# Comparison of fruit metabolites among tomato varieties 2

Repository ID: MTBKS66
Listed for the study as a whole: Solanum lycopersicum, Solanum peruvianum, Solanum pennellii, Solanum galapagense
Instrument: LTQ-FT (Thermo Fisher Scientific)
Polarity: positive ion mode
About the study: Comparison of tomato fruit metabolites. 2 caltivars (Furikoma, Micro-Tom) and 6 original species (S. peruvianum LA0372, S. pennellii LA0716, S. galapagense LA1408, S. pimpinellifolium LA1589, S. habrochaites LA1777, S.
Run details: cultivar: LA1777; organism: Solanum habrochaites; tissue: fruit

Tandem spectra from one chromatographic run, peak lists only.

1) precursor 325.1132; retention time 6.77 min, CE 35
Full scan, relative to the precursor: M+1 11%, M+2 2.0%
(288.879, 100); (268.171, 36); (271.050, 31); (163.044, 25); (144.989, 16); (269.155, 14); (258.913, 13); (288.251, 12); (127.093, 10); (252.951, 10); (307.057, 8); (257.917, 4); (247.025, 3); (97.000, 3); (223.097, 3); (199.047, 2); (216.983, 2); (240.959, 2); (229.117, 2)

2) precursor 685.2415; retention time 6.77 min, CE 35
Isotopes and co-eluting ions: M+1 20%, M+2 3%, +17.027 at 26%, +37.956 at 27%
(669.463, 100); (306.334, 99); (231.101, 90); (666.010, 60); (600.315, 26)

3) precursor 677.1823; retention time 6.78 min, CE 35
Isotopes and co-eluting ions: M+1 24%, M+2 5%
(334.908, 100); (405.495, 78); (516.002, 22)

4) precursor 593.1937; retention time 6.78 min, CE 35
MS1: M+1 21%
(284.875, 100); (460.986, 70); (404.760, 58); (574.845, 56); (381.339, 53); (443.021, 33); (460.245, 30); (311.066, 29); (440.952, 22); (308.991, 14); (290.802, 14); (328.782, 14); (557.046, 13); (349.130, 13); (550.201, 13); (249.032, 12); (264.938, 11); (502.775, 11); (440.145, 9); (308.358, 9); (395.076, 8); (213.061, 8); (583.592, 8); (417.042, 7); (386.764, 6); (472.988, 6); (400.818, 6); (340.818, 5)

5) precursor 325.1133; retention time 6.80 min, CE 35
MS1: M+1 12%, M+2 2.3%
(288.945, 100); (268.139, 59); (271.078, 29); (163.018, 22); (258.798, 16); (145.107, 15); (269.260, 15); (127.040, 13); (307.082, 11); (288.126, 10); (253.153, 7); (247.104, 4); (223.023, 3); (217.006, 3); (212.199, 3); (229.132, 3); (199.029, 2)

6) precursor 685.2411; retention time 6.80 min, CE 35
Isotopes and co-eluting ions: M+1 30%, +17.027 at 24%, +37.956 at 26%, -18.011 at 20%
(473.049, 100); (670.407, 61); (324.917, 58); (668.993, 26)

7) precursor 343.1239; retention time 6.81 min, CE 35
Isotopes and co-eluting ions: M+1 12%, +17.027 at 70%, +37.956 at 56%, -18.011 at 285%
(324.933, 100); (326.333, 45); (144.951, 43); (311.389, 40); (307.120, 28); (328.152, 26); (273.855, 26); (204.230, 25); (252.734, 23); (235.750, 22); (241.061, 22); (262.293, 18); (275.132, 18); (245.204, 16); (210.197, 14); (259.183, 13); (306.374, 13); (202.120, 12); (316.180, 11); (280.205, 11); (296.949, 10)

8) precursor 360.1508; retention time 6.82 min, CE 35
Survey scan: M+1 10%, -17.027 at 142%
(324.922, 100); (342.928, 68); (288.897, 20); (324.233, 17); (342.063, 11); (306.973, 11); (264.090, 8); (127.150, 6); (306.228, 5); (163.083, 5); (198.201, 5); (145.005, 4); (259.084, 3); (180.032, 2)

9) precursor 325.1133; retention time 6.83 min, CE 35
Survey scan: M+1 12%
(288.984, 100); (268.155, 99); (270.994, 31); (162.979, 30); (269.164, 26); (145.077, 18); (288.281, 17); (258.786, 14); (127.085, 11); (307.125, 9); (253.195, 8); (147.097, 5); (247.046, 5); (216.930, 4); (212.145, 3); (97.107, 2); (223.233, 2); (130.154, 2)

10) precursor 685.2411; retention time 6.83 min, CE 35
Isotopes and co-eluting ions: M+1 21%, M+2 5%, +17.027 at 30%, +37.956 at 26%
(503.102, 100); (355.058, 82); (356.209, 79); (430.015, 59)

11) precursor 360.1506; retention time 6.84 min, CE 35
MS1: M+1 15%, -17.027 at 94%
(324.979, 100); (342.884, 82); (324.227, 20); (288.823, 19); (306.790, 14); (342.188, 12); (180.089, 6); (162.856, 6); (127.102, 5); (145.036, 5); (276.979, 5); (258.942, 4); (198.067, 4); (264.242, 3); (341.224, 2)

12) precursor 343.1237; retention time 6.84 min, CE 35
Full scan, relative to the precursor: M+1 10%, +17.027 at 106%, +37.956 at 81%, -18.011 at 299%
(324.983, 100); (326.030, 39); (275.073, 32); (274.254, 24); (290.363, 23); (279.854, 17); (297.042, 15); (164.063, 10); (271.070, 10); (236.088, 10); (298.350, 10); (315.053, 9); (180.910, 9); (203.892, 9); (163.195, 9); (252.858, 6); (176.212, 5); (334.295, 5); (238.116, 5); (224.195, 4); (244.153, 4); (222.163, 4); (301.870, 3); (151.074, 3); (245.208, 2); (226.226, 2)

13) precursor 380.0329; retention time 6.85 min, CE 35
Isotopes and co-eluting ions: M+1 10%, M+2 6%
(311.885, 100)

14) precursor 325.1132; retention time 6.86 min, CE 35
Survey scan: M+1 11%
(268.166, 100); (289.021, 43); (269.221, 22); (271.002, 17); (162.931, 16); (145.029, 11); (147.160, 9); (258.909, 9); (307.137, 8); (127.146, 7); (252.963, 7); (212.128, 4); (130.147, 3); (223.060, 2)

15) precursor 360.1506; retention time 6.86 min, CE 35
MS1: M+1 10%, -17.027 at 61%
(324.837, 100); (342.721, 79); (288.970, 13); (307.011, 9); (180.069, 8); (162.961, 5); (198.047, 5); (306.237, 4); (258.816, 4); (145.087, 4); (276.993, 4); (127.034, 4); (288.333, 3)

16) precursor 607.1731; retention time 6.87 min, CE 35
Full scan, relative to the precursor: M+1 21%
(395.228, 100); (363.312, 9); (396.151, 5); (575.080, 2)

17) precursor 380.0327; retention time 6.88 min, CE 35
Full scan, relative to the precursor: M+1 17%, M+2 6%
(311.916, 100)

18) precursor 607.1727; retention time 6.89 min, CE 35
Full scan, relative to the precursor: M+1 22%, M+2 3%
(395.245, 100); (363.161, 9); (396.284, 5); (575.275, 3)

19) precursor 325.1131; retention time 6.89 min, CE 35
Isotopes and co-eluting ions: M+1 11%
(268.132, 100); (288.812, 44); (269.147, 27); (271.046, 12); (162.979, 11); (306.974, 7); (258.982, 7); (145.115, 7); (253.028, 6); (147.141, 6); (127.035, 5); (212.183, 3)

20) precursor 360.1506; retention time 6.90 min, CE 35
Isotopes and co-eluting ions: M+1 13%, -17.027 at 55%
(324.927, 100); (342.957, 64); (342.260, 18); (306.761, 16); (324.088, 13); (289.172, 8); (276.818, 7); (163.044, 5); (180.105, 5); (145.192, 4); (198.107, 3)

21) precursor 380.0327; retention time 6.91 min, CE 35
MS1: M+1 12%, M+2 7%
(311.931, 100)

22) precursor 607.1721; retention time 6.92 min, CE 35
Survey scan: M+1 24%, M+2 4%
(395.205, 100); (363.323, 10); (396.216, 5); (575.206, 3)

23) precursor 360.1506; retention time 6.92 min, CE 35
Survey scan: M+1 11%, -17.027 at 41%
(324.748, 100); (342.999, 64); (342.269, 22); (288.855, 18); (306.712, 16); (127.046, 5); (145.064, 5); (136.124, 5); (258.862, 4); (180.026, 4); (162.990, 3); (198.026, 3); (341.235, 3)

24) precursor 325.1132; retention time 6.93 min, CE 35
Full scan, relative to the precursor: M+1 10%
(268.209, 100); (269.207, 27); (289.028, 13); (307.139, 6); (270.965, 5); (163.035, 4); (288.349, 3); (212.138, 3); (145.075, 2); (147.139, 2); (258.924, 2)

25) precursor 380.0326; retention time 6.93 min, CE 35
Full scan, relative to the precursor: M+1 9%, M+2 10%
(311.940, 100)

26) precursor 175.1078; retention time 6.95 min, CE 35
(112.038, 100); (129.108, 75); (157.092, 27); (115.099, 3); (158.122, 2)

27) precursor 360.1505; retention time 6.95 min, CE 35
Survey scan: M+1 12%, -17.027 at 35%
(324.931, 100); (342.694, 79); (324.231, 16); (288.941, 9); (306.914, 6); (180.136, 5); (136.092, 5); (127.081, 5); (259.060, 4); (198.182, 4); (119.068, 3); (144.980, 3); (163.061, 3); (276.767, 3); (288.326, 2)

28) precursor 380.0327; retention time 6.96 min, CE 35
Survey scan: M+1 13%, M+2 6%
(311.910, 100)

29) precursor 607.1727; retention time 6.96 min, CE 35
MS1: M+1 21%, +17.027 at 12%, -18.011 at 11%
(395.228, 100); (363.265, 10); (396.188, 5); (560.872, 3)

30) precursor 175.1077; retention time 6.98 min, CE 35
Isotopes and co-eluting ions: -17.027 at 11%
(112.139, 100); (129.035, 77); (157.070, 25); (116.084, 3); (115.093, 2); (158.118, 2)

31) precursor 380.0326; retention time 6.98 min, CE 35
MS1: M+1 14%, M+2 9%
(311.960, 100)

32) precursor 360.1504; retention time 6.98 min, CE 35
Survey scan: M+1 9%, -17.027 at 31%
(324.797, 100); (343.018, 60); (342.283, 25); (324.112, 17); (306.867, 16); (288.948, 14); (180.045, 9); (136.083, 8); (163.070, 6); (119.051, 5); (127.107, 5); (144.896, 5); (198.159, 5); (288.310, 4); (276.877, 4)

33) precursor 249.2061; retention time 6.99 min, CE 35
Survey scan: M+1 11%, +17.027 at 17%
(172.992, 100); (115.024, 34); (231.036, 32); (117.107, 14); (232.088, 10); (175.003, 8); (101.096, 6); (203.080, 2)

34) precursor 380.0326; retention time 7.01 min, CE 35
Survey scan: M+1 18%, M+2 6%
(311.938, 100)

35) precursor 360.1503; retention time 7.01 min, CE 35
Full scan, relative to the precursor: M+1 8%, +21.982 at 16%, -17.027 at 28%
(324.717, 100); (342.962, 58); (342.326, 16); (289.134, 12); (136.143, 9); (341.672, 6); (198.209, 6); (163.109, 5); (307.068, 5); (276.774, 4); (180.132, 4); (119.050, 4); (127.086, 3); (279.192, 3)

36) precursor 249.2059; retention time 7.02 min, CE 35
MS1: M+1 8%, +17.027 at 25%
(173.046, 100); (115.029, 28); (231.036, 23); (117.104, 12); (175.050, 7); (101.119, 6); (232.100, 5); (202.967, 3)

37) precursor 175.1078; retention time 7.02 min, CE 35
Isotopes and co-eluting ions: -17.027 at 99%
(112.058, 100); (129.115, 83); (157.122, 30); (116.131, 2); (158.129, 2)

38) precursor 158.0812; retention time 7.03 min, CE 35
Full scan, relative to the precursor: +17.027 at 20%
(70.057, 100)

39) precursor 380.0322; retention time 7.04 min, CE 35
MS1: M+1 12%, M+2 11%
(311.955, 100); (310.850, 2)

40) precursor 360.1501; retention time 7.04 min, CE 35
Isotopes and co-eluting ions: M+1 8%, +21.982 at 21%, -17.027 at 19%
(324.733, 100); (342.710, 97); (289.063, 23); (306.930, 15); (127.158, 10); (136.171, 9); (276.881, 9); (180.059, 5); (163.031, 4); (145.151, 4); (198.123, 4); (287.881, 3); (258.809, 3); (228.089, 3); (346.110, 3); (264.144, 3); (119.069, 3); (314.330, 3); (301.190, 2)

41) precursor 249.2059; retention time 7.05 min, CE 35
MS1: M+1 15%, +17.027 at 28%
(173.087, 100); (115.039, 31); (231.028, 17); (117.120, 14); (175.006, 7); (101.046, 6); (232.091, 5)

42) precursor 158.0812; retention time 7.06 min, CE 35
(70.070, 100)

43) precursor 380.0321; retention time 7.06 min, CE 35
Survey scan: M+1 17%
(311.910, 100)

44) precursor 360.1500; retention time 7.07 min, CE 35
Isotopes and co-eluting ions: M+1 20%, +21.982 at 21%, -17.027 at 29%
(264.112, 100); (325.047, 91); (342.044, 73); (342.852, 62); (136.097, 42); (306.947, 39); (269.983, 36); (324.259, 27); (154.071, 25); (289.049, 20); (345.072, 20); (226.891, 12); (162.914, 12); (262.248, 10); (329.850, 10); (294.161, 9); (147.052, 8); (304.156, 7); (182.883, 7); (278.055, 7); (305.739, 6); (198.211, 5); (276.712, 5); (270.732, 4); (245.861, 4); (351.394, 4); (244.990, 4); (328.671, 4)

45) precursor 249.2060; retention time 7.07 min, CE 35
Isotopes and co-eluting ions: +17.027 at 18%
(173.053, 100); (231.001, 62); (232.021, 56); (115.082, 33); (117.036, 14); (120.112, 13); (175.010, 7); (203.215, 7); (101.063, 6); (213.211, 5); (240.136, 4); (133.117, 3); (214.134, 3); (189.195, 2); (193.106, 2); (102.119, 2)

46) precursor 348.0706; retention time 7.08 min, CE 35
(136.026, 100); (119.186, 4)

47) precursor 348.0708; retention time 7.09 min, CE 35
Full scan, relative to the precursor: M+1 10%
(136.067, 100); (119.156, 5)

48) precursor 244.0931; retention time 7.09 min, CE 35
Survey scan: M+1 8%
(112.068, 100)

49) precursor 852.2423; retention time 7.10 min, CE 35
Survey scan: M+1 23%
(691.077, 100); (490.413, 100); (661.187, 60); (732.186, 59); (659.781, 51); (628.907, 42); (690.146, 28); (834.357, 27); (702.387, 27); (406.853, 25); (480.263, 24); (363.909, 21); (528.122, 20); (347.352, 20); (652.244, 15); (750.282, 13)

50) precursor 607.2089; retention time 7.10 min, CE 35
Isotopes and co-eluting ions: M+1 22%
(395.243, 100); (363.147, 10); (396.333, 7); (575.327, 3); (591.289, 2); (265.153, 2)

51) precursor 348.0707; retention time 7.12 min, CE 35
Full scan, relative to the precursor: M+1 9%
(136.171, 100); (119.108, 5)
